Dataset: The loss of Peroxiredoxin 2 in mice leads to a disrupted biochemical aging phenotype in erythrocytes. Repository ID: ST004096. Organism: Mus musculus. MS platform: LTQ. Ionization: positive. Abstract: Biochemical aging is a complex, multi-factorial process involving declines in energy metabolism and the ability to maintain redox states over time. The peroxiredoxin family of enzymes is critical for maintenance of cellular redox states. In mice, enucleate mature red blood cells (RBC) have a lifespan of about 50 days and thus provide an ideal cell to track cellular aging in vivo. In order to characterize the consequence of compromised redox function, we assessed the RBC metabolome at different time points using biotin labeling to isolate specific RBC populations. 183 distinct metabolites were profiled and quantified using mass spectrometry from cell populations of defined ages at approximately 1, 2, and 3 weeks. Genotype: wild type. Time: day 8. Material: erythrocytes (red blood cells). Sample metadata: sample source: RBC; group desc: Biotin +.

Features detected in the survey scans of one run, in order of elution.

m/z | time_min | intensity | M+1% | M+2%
271.9 | 0.66 | 2.9e4 | - | -
144.1 | 0.66 | 2.5e4 | - | -
254.1 | 0.66 | 1.8e4 | - | -
292.2 | 0.66 | 1.7e4 | - | -
299.0 | 0.66 | 1.6e4 | - | -
112.1 | 0.66 | 1.5e4 | - | -
138.3 | 0.66 | 1.3e4 | - | -
315.0 | 0.66 | 1.2e4 | - | -
391.9 | 0.66 | 1.2e4 | - | -
408.0 | 0.66 | 1.1e4 | - | -
126.1 | 0.66 | 5.9e4 | - | -
293.9 | 0.66 | 1.8e4 | - | -
215.1 | 0.66 | 1.8e4 | - | -
224.1 | 0.66 | 1.5e4 | - | -
336.0 | 0.66 | 1.4e4 | - | -
142.2 | 0.66 | 1.3e4 | - | -
331.2 | 0.66 | 1.2e4 | - | -
241.0 | 0.66 | 1.2e4 | - | -
347.2 | 0.66 | 1.1e4 | - | -
309.1 | 0.67 | 6.6e4 | 8 | -
221.0 | 0.67 | 6.4e4 | - | -
216.1 | 0.67 | 5.5e4 | - | -
411.8 | 0.67 | 4.1e4 | - | -
313.0 | 0.67 | 3.7e4 | 30 | -
307.9 | 0.67 | 3.6e4 | - | -
263.1 | 0.67 | 3.0e4 | - | -
494.7 | 0.67 | 2.7e4 | - | -
391.2 | 0.67 | 2.5e4 | - | -
428.0 | 0.67 | 2.3e4 | - | -
525.3 | 0.67 | 2.1e4 | - | -
414.7 | 0.67 | 1.8e4 | - | -
333.9 | 0.67 | 1.7e4 | - | -
526.1 | 0.67 | 1.6e4 | - | -
232.0 | 0.67 | 1.3e4 | - | -
332.8 | 0.67 | 1.3e4 | - | -
483.8 | 0.67 | 1.3e4 | 33 | -
110.1 | 0.67 | 1.0e4 | - | -
383.7 | 0.67 | 6.1e4 | - | -
307.0 | 0.67 | 5.0e4 | - | -
383.0 | 0.67 | 2.5e4 | - | -
130.3 | 0.67 | 2.4e4 | - | -
283.8 | 0.67 | 2.4e4 | - | -
233.1 | 0.67 | 1.5e4 | - | -
337.1 | 0.67 | 1.4e4 | - | -
392.5 | 0.67 | 1.2e4 | - | -
570.5 | 0.67 | 1.1e4 | - | -
99.2 | 0.68 | 8.1e4 | - | -
117.0 | 0.68 | 7.6e4 | - | -
187.1 | 0.68 | 7.4e4 | - | -
131.0 | 0.68 | 5.5e4 | - | -
390.8 | 0.68 | 2.8e4 | - | -
302.9 | 0.68 | 1.7e4 | - | -
447.8 | 0.68 | 1.7e4 | - | -
267.2 | 0.68 | 1.6e4 | - | -
355.1 | 0.69 | 7.3e4 | - | -
200.6 | 0.69 | 6.5e4 | - | -
373.2 | 0.69 | 6.2e4 | - | -
360.0 | 0.69 | 2.6e4 | - | -
370.1 | 0.69 | 1.7e4 | - | -
217.1 | 0.69 | 3.8e4 | - | -
186.2 | 0.69 | 3.7e4 | - | -
354.0 | 0.69 | 1.1e4 | - | -
262.1 | 0.69 | 1.0e4 | - | -
219.2 | 0.70 | 8.1e4 | - | -
248.1 | 0.70 | 6.1e4 | - | -
121.1 | 0.70 | 5.3e4 | 13 | -
471.6 | 0.70 | 4.6e4 | - | -
372.1 | 0.70 | 1.5e4 | - | -
299.9 | 0.71 | 1.2e4 | - | -
101.2 | 0.72 | 2.0e4 | - | -
113.1 | 0.72 | 1.6e4 | - | -
345.6 | 0.72 | 1.5e4 | - | -
454.9 | 0.74 | 4.8e4 | 10 | -
138.1 | 0.74 | 3.5e4 | - | -
323.1 | 0.74 | 3.1e4 | - | -
390.9 | 0.74 | 1.2e4 | - | -
249.2 | 0.74 | 1.0e4 | - | -
272.1 | 0.75 | 2.1e4 | - | -
355.4 | 0.75 | 1.3e4 | - | -
162.1 | 0.76 | 7.1e4 | - | -
379.3 | 0.76 | 1.9e4 | - | -
510.0 | 0.76 | 1.7e4 | 44 | -
302.9 | 0.76 | 1.3e4 | - | -
244.1 | 0.76 | 2.2e4 | - | -
370.3 | 0.77 | 1.6e4 | - | -
310.0 | 0.77 | 1.6e4 | 32 | -
247.1 | 0.77 | 1.2e4 | - | -
255.1 | 0.78 | 1.9e4 | - | -
184.1 | 0.79 | 2.9e4 | - | -
144.2 | 0.79 | 2.9e4 | - | -
369.3 | 0.79 | 2.7e4 | - | -
371.0 | 0.79 | 2.4e4 | - | -
268.1 | 0.79 | 1.5e4 | - | -
686.3 | 0.79 | 1.2e4 | - | -
252.1 | 0.80 | 1.7e4 | - | -
346.0 | 0.82 | 3.1e4 | 20 | -
246.1 | 0.83 | 5.4e4 | - | -
175.1 | 0.83 | 3.3e4 | - | -
335.1 | 0.84 | 7.1e4 | - | -
309.0 | 0.84 | 1.5e4 | - | -
271.1 | 0.84 | 1.4e4 | - | -
222.4 | 0.84 | 1.2e4 | - | -
269.0 | 0.84 | 3.9e4 | - | -
292.0 | 0.84 | 2.3e4 | - | -
308.3 | 0.84 | 1.1e4 | - | -
314.1 | 0.85 | 1.0e4 | - | -
336.1 | 0.88 | 2.4e4 | - | -
293.1 | 0.88 | 1.9e4 | - | -
315.1 | 0.88 | 1.5e4 | - | -
578.0 | 0.89 | 1.3e4 | 17 | -
306.1 | 0.89 | 8.2e4 | 17 | -
278.1 | 0.89 | 6.1e4 | - | -
329.9 | 0.90 | 1.3e4 | - | -
248.1 | 0.91 | 1.4e4 | - | -
276.1 | 0.93 | 6.4e4 | - | -
249.1 | 0.93 | 2.7e4 | - | -
274.1 | 0.95 | 1.2e4 | - | -
162.1 | 0.99 | 2.4e4 | - | -
224.0 | 0.99 | 2.1e4 | - | -
216.3 | 0.99 | 1.2e4 | - | -
202.0 | 1.00 | 3.0e4 | - | -
218.2 | 1.00 | 2.3e4 | - | -
484.3 | 1.00 | 2.2e4 | 25 | -
394.4 | 1.01 | 4.7e4 | - | -
411.2 | 1.02 | 1.6e4 | - | -
130.2 | 1.03 | 2.9e4 | - | -
409.1 | 1.04 | 1.8e4 | - | -
428.0 | 1.06 | 2.6e4 | - | -
526.9 | 1.06 | 2.2e4 | - | -
196.0 | 1.07 | 2.0e4 | - | -
563.8 | 1.09 | 7.2e4 | 33 | 12
357.0 | 1.09 | 1.8e4 | - | -
535.2 | 1.09 | 1.5e4 | - | -
230.0 | 1.10 | 4.7e4 | - | -
192.1 | 1.10 | 2.8e4 | - | -
276.0 | 1.10 | 2.0e4 | - | -
563.1 | 1.10 | 1.8e4 | - | -
229.2 | 1.10 | 1.8e4 | - | -
235.9 | 1.10 | 1.7e4 | - | -
410.9 | 1.10 | 1.5e4 | - | -
243.0 | 1.10 | 1.1e4 | - | -
596.6 | 1.10 | 1.0e4 | - | -
694.8 | 1.10 | 1.7e4 | - | -
158.2 | 1.10 | 1.6e4 | - | -
385.8 | 1.10 | 1.5e4 | - | -
194.1 | 1.10 | 1.0e4 | - | -
312.6 | 1.10 | 1.0e4 | - | -
279.8 | 1.11 | 4.2e4 | 23 | -
247.1 | 1.11 | 3.4e4 | - | -
221.9 | 1.11 | 2.8e4 | - | -
212.1 | 1.11 | 2.3e4 | - | -
108.2 | 1.11 | 1.6e4 | - | -
399.0 | 1.11 | 1.5e4 | - | -
283.0 | 1.11 | 1.3e4 | - | -
321.0 | 1.11 | 1.2e4 | - | -
175.1 | 1.12 | 3.7e4 | - | -
321.6 | 1.12 | 2.8e4 | 35 | -
336.8 | 1.12 | 1.9e4 | - | -
258.9 | 1.12 | 1.8e4 | - | -
120.2 | 1.12 | 1.3e4 | - | -
263.3 | 1.12 | 1.2e4 | - | -
266.0 | 1.12 | 1.2e4 | - | -
607.8 | 1.13 | 6.5e4 | - | -
546.2 | 1.13 | 4.9e4 | - | -
287.0 | 1.13 | 2.9e4 | - | -
758.0 | 1.13 | 1.5e4 | - | -
485.4 | 1.13 | 1.4e4 | - | -
570.8 | 1.13 | 1.4e4 | - | -
213.0 | 1.14 | 4.0e4 | - | -
301.0 | 1.14 | 2.4e4 | - | -
365.1 | 1.14 | 1.6e4 | 25 | 28
542.9 | 1.14 | 1.3e4 | - | -
757.2 | 1.14 | 1.1e4 | - | -
228.1 | 1.15 | 1.2e4 | - | -
393.0 | 1.16 | 1.2e4 | - | -
330.2 | 1.16 | 1.2e4 | - | -
251.1 | 1.16 | 3.8e4 | - | -
113.2 | 1.16 | 2.8e4 | - | -
923.7 | 1.16 | 1.6e4 | - | -
292.2 | 1.17 | 5.4e4 | - | -
231.1 | 1.17 | 1.7e4 | - | -
370.3 | 1.17 | 1.1e4 | - | -
443.8 | 1.18 | 1.6e4 | 43 | 13
273.1 | 1.18 | 1.3e4 | - | -
289.1 | 1.18 | 1.3e4 | - | -
443.1 | 1.18 | 1.0e4 | - | -
112.2 | 1.18 | 1.5e4 | - | -
233.3 | 1.18 | 1.2e4 | - | -
178.0 | 1.19 | 2.4e4 | - | -
527.0 | 1.20 | 1.8e4 | - | -
111.1 | 1.20 | 1.3e4 | - | -
744.0 | 1.21 | 1.5e4 | 29 | -
148.1 | 1.23 | 8.5e4 | - | -
121.1 | 1.23 | 4.3e4 | - | -
105.1 | 1.23 | 3.8e4 | - | -
120.1 | 1.23 | 3.4e4 | - | -
163.1 | 1.23 | 3.2e4 | - | -
104.1 | 1.23 | 2.8e4 | - | -
106.1 | 1.23 | 2.3e4 | - | -
118.2 | 1.23 | 2.0e4 | - | -
161.1 | 1.23 | 1.7e4 | - | -
122.2 | 1.23 | 1.5e4 | - | -
142.2 | 1.23 | 1.4e4 | - | -
110.3 | 1.23 | 1.2e4 | - | -
349.0 | 1.23 | 5.2e4 | 13 | -
219.1 | 1.23 | 1.2e4 | - | -
381.9 | 1.24 | 1.0e4 | - | -
216.1 | 1.25 | 1.1e4 | - | -
383.1 | 1.25 | 8.2e4 | 23 | -
248.2 | 1.25 | 1.7e4 | - | -
408.8 | 1.25 | 1.0e4 | - | -
247.1 | 1.26 | 2.3e4 | - | -
205.1 | 1.27 | 3.6e4 | - | -
344.1 | 1.28 | 2.4e4 | 26 | -
192.0 | 1.28 | 1.4e4 | - | -
164.0 | 1.28 | 2.8e4 | - | -
160.1 | 1.28 | 1.6e4 | - | -
340.2 | 1.28 | 1.6e4 | - | -
220.0 | 1.29 | 1.4e4 | - | -
237.1 | 1.29 | 1.1e4 | - | -
276.1 | 1.30 | 4.1e4 | - | -
235.0 | 1.30 | 2.4e4 | - | -
194.1 | 1.30 | 2.3e4 | - | -
129.1 | 1.30 | 7.8e4 | - | -
145.1 | 1.30 | 3.9e4 | - | -
606.9 | 1.30 | 2.6e4 | - | -
470.1 | 1.30 | 1.4e4 | 41 | -
278.4 | 1.31 | 1.9e4 | - | -
130.1 | 1.32 | 8.0e4 | - | -
147.1 | 1.32 | 6.6e4 | - | -
207.1 | 1.32 | 1.8e4 | - | -
698.1 | 1.32 | 1.2e4 | 59 | 15
248.1 | 1.32 | 1.1e4 | - | -
162.1 | 1.32 | 1.6e4 | - | -
424.1 | 1.32 | 1.1e4 | - | -
274.2 | 1.32 | 9.9e3 | - | -
198.0 | 1.33 | 5.7e4 | - | -
292.0 | 1.34 | 5.9e4 | 17 | -
276.1 | 1.34 | 4.2e4 | 32 | -
391.0 | 1.34 | 2.4e4 | - | -
385.3 | 1.34 | 1.6e4 | - | -
299.1 | 1.34 | 1.4e4 | - | -
798.6 | 1.34 | 5.5e4 | - | -
366.0 | 1.34 | 5.2e4 | 27 | -
355.1 | 1.34 | 3.5e4 | 14 | 12
337.2 | 1.34 | 3.2e4 | 38 | 24
406.7 | 1.34 | 2.5e4 | - | -
581.1 | 1.34 | 2.3e4 | - | -
229.1 | 1.34 | 2.1e4 | - | -
335.2 | 1.34 | 2.0e4 | - | -
402.5 | 1.34 | 1.7e4 | - | -
710.8 | 1.34 | 1.1e4 | - | -
632.1 | 1.34 | 1.0e4 | - | -
333.6 | 1.35 | 5.4e4 | - | -
706.7 | 1.35 | 4.4e4 | - | -
245.9 | 1.35 | 3.8e4 | - | -
504.2 | 1.35 | 3.4e4 | - | -
336.3 | 1.35 | 3.2e4 | - | -
701.8 | 1.35 | 2.4e4 | - | -
651.2 | 1.35 | 1.7e4 | - | -
317.9 | 1.35 | 1.5e4 | - | -
122.2 | 1.35 | 1.4e4 | - | -
419.1 | 1.35 | 1.4e4 | - | -
891.7 | 1.35 | 1.2e4 | - | -
393.0 | 1.35 | 1.2e4 | - | -
317.0 | 1.35 | 1.1e4 | - | -
182.1 | 1.36 | 7.3e4 | - | -
503.8 | 1.36 | 4.5e4 | - | -
579.7 | 1.36 | 3.5e4 | 56 | -
320.1 | 1.36 | 3.1e4 | - | -
545.2 | 1.36 | 2.3e4 | - | -
666.0 | 1.36 | 1.9e4 | - | -
390.0 | 1.36 | 1.5e4 | - | -
359.4 | 1.36 | 1.9e4 | - | -
347.4 | 1.36 | 1.7e4 | - | -
278.6 | 1.38 | 1.5e4 | - | -
544.2 | 1.39 | 4.2e4 | - | -
380.1 | 1.39 | 1.1e4 | - | -
394.4 | 1.39 | 5.9e4 | - | -
388.2 | 1.39 | 3.6e4 | - | -
262.2 | 1.39 | 2.7e4 | - | -
216.1 | 1.39 | 1.2e4 | - | -
288.0 | 1.39 | 1.2e4 | - | -
397.1 | 1.40 | 3.1e4 | 23 | -
328.1 | 1.40 | 1.7e4 | - | -
226.2 | 1.40 | 1.4e4 | - | -
238.1 | 1.40 | 1.2e4 | - | -
605.8 | 1.41 | 5.1e4 | - | -
205.1 | 1.41 | 3.4e4 | - | -
329.2 | 1.41 | 1.2e4 | - | -
209.2 | 1.42 | 2.6e4 | - | -
232.0 | 1.42 | 1.4e4 | - | -
239.1 | 1.42 | 1.2e4 | - | -
329.9 | 1.43 | 1.3e4 | - | -
322.2 | 1.44 | 3.6e4 | - | -
259.9 | 1.44 | 1.1e4 | - | -
365.1 | 1.45 | 1.3e4 | - | -
134.2 | 1.46 | 1.8e4 | - | -
211.0 | 1.46 | 1.5e4 | - | -
121.1 | 1.47 | 5.1e4 | - | -
234.1 | 1.48 | 4.4e4 | - | -
411.0 | 1.49 | 2.0e4 | - | -
283.0 | 1.50 | 2.4e4 | - | -
391.0 | 1.50 | 2.3e4 | - | -
315.0 | 1.50 | 1.8e4 | - | -
446.9 | 1.50 | 1.6e4 | - | -
302.9 | 1.50 | 1.6e4 | - | -
613.3 | 1.50 | 1.4e4 | - | -
120.2 | 1.50 | 1.3e4 | - | -
297.1 | 1.50 | 1.1e4 | - | -
241.0 | 1.50 | 7.0e4 | - | -
528.2 | 1.50 | 5.3e4 | - | -
157.1 | 1.50 | 3.9e4 | - | -
194.1 | 1.50 | 3.4e4 | - | -
242.0 | 1.50 | 2.2e4 | - | -
321.3 | 1.50 | 2.0e4 | - | -
285.0 | 1.50 | 1.9e4 | - | -
267.1 | 1.50 | 1.8e4 | - | -
385.0 | 1.50 | 1.7e4 | - | -
220.0 | 1.50 | 1.7e4 | - | -
332.0 | 1.50 | 1.6e4 | - | -
291.1 | 1.50 | 1.5e4 | - | -
354.2 | 1.50 | 1.5e4 | - | -
265.1 | 1.50 | 1.5e4 | - | -
237.2 | 1.50 | 1.4e4 | - | -
300.3 | 1.50 | 1.3e4 | - | -
298.1 | 1.50 | 1.2e4 | - | -
400.5 | 1.50 | 1.2e4 | - | -
414.1 | 1.50 | 1.0e4 | - | -
266.0 | 1.51 | 4.1e4 | - | -
271.9 | 1.51 | 2.2e4 | - | -
351.0 | 1.51 | 1.8e4 | - | -
446.0 | 1.51 | 1.3e4 | - | -
258.0 | 1.51 | 1.2e4 | - | -
301.2 | 1.51 | 1.2e4 | - | -
133.2 | 1.52 | 7.6e4 | - | -
739.3 | 1.52 | 1.8e4 | - | -
262.1 | 1.52 | 3.2e4 | - | -
263.1 | 1.52 | 1.3e4 | - | -
208.1 | 1.53 | 1.9e4 | - | -
410.1 | 1.53 | 1.3e4 | - | -
380.2 | 1.54 | 1.2e4 | - | -
444.3 | 1.56 | 1.1e4 | - | -
805.6 | 1.56 | 1.0e4 | - | -
411.5 | 1.57 | 2.9e4 | - | -
233.2 | 1.57 | 1.4e4 | - | -
411.0 | 1.60 | 2.5e4 | - | -
271.1 | 1.60 | 1.4e4 | - | -
162.1 | 1.61 | 2.3e4 | - | -
226.1 | 1.61 | 2.2e4 | - | -
233.1 | 1.61 | 9.9e3 | - | -
204.1 | 1.62 | 2.9e4 | - | -
278.3 | 1.62 | 1.3e4 | - | -
394.4 | 1.62 | 5.8e4 | - | -
206.1 | 1.62 | 3.4e4 | - | -
216.2 | 1.62 | 1.6e4 | - | -
323.2 | 1.64 | 5.9e4 | - | -
411.9 | 1.64 | 1.9e4 | - | -
645.2 | 1.64 | 1.3e4 | 35 | -
228.1 | 1.64 | 1.3e4 | - | -
182.1 | 1.65 | 3.8e4 | - | -
336.9 | 1.65 | 3.6e4 | 20 | 13
302.0 | 1.65 | 1.2e4 | - | -
352.1 | 1.66 | 1.0e4 | - | -
100.2 | 1.67 | 8.1e4 | - | -
134.2 | 1.70 | 3.9e4 | - | -
117.1 | 1.70 | 3.2e4 | - | -
409.0 | 1.70 | 1.0e4 | - | -
121.1 | 1.71 | 5.8e4 | - | -
240.1 | 1.73 | 1.6e4 | - | -
259.9 | 1.73 | 1.3e4 | - | -
422.1 | 1.73 | 1.5e4 | 29 | -
411.4 | 1.75 | 2.3e4 | - | -
410.4 | 1.75 | 1.7e4 | - | -
409.7 | 1.75 | 1.2e4 | - | -
164.0 | 1.78 | 4.0e4 | - | -
201.0 | 1.79 | 2.4e4 | - | -
191.1 | 1.79 | 2.2e4 | - | -
411.7 | 1.81 | 2.9e4 | - | -
105.1 | 1.82 | 4.0e4 | - | -
122.2 | 1.82 | 1.5e4 | - | -
185.1 | 1.83 | 7.2e4 | - | -
127.2 | 1.83 | 4.7e4 | - | -
394.4 | 1.84 | 6.2e4 | - | -
302.2 | 1.84 | 3.2e4 | - | -
286.2 | 1.85 | 1.5e4 | - | -
385.4 | 1.85 | 1.4e4 | - | -
309.0 | 1.85 | 1.1e4 | - | -
328.1 | 1.85 | 1.1e4 | - | -
390.4 | 1.85 | 1.1e4 | - | -
368.3 | 1.86 | 2.7e4 | - | -
243.2 | 1.86 | 1.8e4 | - | -
448.1 | 1.86 | 1.2e4 | 18 | -
387.9 | 1.86 | 1.1e4 | - | -
445.0 | 1.86 | 1.0e4 | - | -
233.5 | 1.86 | 4.5e4 | - | -
568.9 | 1.86 | 3.9e4 | - | -
280.1 | 1.86 | 2.8e4 | 30 | -
128.2 | 1.86 | 2.1e4 | - | -
273.1 | 1.86 | 1.9e4 | - | -
